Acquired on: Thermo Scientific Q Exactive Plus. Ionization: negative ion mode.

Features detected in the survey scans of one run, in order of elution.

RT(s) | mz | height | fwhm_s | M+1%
861 | 144.9234 | 9.4e5 | 9 | -
861 | 169.0255 | 5.2e5 | 11 | -
861 | 101.9337 | 1.7e5 | 31 | -
861 | 599.5003 | 1.4e5 | 4 | 40
861 | 419.2802 | 1.4e5 | 3 | 28
861 | 297.2435 | 1.3e5 | 5 | 19
861 | 572.4812 | 9.8e4 | 5 | 40
861 | 377.1426 | 8.9e4 | 2 | -
862 | 491.2779 | 2.6e5 | 6 | 27
862 | 383.2913 | 1.1e5 | 2 | 26
862 | 334.2519 | 9.0e4 | 2 | 19
863 | 344.2806 | 3.3e5 | 3 | 20
863 | 451.2700 | 1.3e5 | 3 | 31
863 | 611.2848 | 1.1e5 | 3 | 35
863 | 674.3190 | 9.2e4 | 3 | 46
863 | 589.3029 | 6.8e5 | 3 | -
863 | 785.6011 | 1.1e5 | 29 | -
863 | 537.4163 | 9.6e4 | 6 | 42
864 | 351.2029 | 6.4e5 | 2 | 18
864 | 390.2138 | 9.7e4 | 2 | 19
864 | 305.1974 | 9.7e4 | 2 | -
865 | 547.3488 | 3.2e5 | 3 | 27
865 | 401.2333 | 1.7e5 | 3 | 27
865 | 586.3597 | 1.7e5 | 3 | 32
865 | 509.3848 | 1.3e5 | 14 | -
865 | 355.2278 | 1.2e5 | 3 | 29
866 | 582.5102 | 7.0e5 | 19 | 41
866 | 356.2444 | 1.7e5 | 2 | 22
866 | 339.2153 | 1.6e5 | 3 | 19
866 | 555.2843 | 1.4e5 | 7 | 30
866 | 378.2262 | 1.1e5 | 3 | -
866 | 623.4163 | 5.4e5 | 3 | 40
867 | 427.3542 | 1.0e5 | 3 | 24
867 | 407.2440 | 1.3e5 | 2 | 25
868 | 353.2310 | 3.0e5 | 3 | 19
868 | 370.2598 | 1.4e5 | 4 | 22
868 | 392.2419 | 1.3e5 | 4 | 20
868 | 441.3010 | 9.7e4 | 2 | 32
868 | 447.2964 | 1.0e5 | 3 | 27
869 | 696.3011 | 1.1e5 | 6 | 46
870 | 611.2847 | 1.7e5 | 5 | 42
870 | 674.3192 | 1.6e5 | 5 | 38
870 | 169.0255 | 7.9e5 | 3 | -
870 | 621.5209 | 5.2e5 | 17 | -
870 | 101.9808 | 2.8e5 | 13 | -
870 | 512.3228 | 2.2e5 | 3 | 31
870 | 270.9427 | 2.2e5 | 80 | -
870 | 327.2330 | 2.2e5 | 3 | 24
871 | 487.1133 | 1.5e5 | 3 | 33
871 | 526.1242 | 1.2e5 | 2 | 35
872 | 327.2905 | 1.4e5 | 4 | 23
873 | 409.3072 | 2.6e5 | 3 | 22
873 | 353.2309 | 1.1e5 | 3 | -
873 | 360.2676 | 1.0e5 | 3 | 22
875 | 417.3009 | 4.3e5 | 3 | 28
875 | 163.1126 | 1.9e5 | 2 | 10
875 | 424.2491 | 1.3e5 | 2 | 27
876 | 497.2182 | 9.6e4 | 3 | 32
877 | 473.3119 | 4.4e5 | 3 | 24
877 | 353.2002 | 3.6e5 | 5 | 19
877 | 512.3226 | 2.5e5 | 4 | 32
877 | 144.9234 | 8.6e5 | 4 | -
878 | 412.2855 | 8.3e5 | 3 | 26
878 | 483.2726 | 4.1e5 | 8 | 23
878 | 549.2867 | 2.8e5 | 9 | 34
878 | 497.3022 | 1.8e5 | 3 | 35
878 | 566.3154 | 1.8e5 | 9 | 36
878 | 588.2975 | 2.3e5 | 10 | -
878 | 202.9083 | 1.1e5 | 8 | -
878 | 426.3014 | 1.1e5 | 2 | 30
879 | 106.0409 | 6.8e5 | 2 | -
879 | 196.0364 | 2.3e5 | 6 | 7
879 | 251.9481 | 1.2e5 | 17 | -
880 | 303.2330 | 1.2e5 | 2 | 21
880 | 341.2121 | 3.2e5 | 2 | 23
881 | 116.9284 | 5.9e5 | 2 | -
881 | 106.0410 | 8.9e5 | 2 | -
882 | 639.4951 | 1.4e5 | 12 | -
882 | 321.2798 | 1.1e5 | 4 | 24
885 | 607.3851 | 3.0e5 | 3 | 42
885 | 183.9343 | 2.7e5 | 53 | -
885 | 101.9808 | 2.7e5 | 6 | -
885 | 635.5002 | 2.5e5 | 5 | 41
885 | 101.9337 | 2.3e5 | 5 | -
886 | 341.1427 | 1.2e5 | 3 | -
886 | 586.4612 | 1.0e5 | 4 | 32
886 | 613.4795 | 9.8e4 | 4 | 36
888 | 231.9317 | 8.7e5 | 4 | -
888 | 596.4896 | 4.4e5 | 4 | 39
888 | 101.9337 | 3.6e5 | 4 | 4
888 | 116.9208 | 3.5e5 | 13 | -
888 | 471.3327 | 3.4e5 | 3 | 32
888 | 99.9258 | 2.7e5 | 15 | 6
888 | 145.9236 | 2.1e5 | 10 | 9
888 | 117.9286 | 2.0e5 | 4 | 5
888 | 132.8678 | 1.9e5 | 9 | -
888 | 187.9419 | 1.6e5 | 4 | -
888 | 505.2632 | 1.4e5 | 4 | 35
888 | 98.9391 | 1.3e5 | 6 | -
888 | 265.1481 | 1.2e5 | 4 | 14
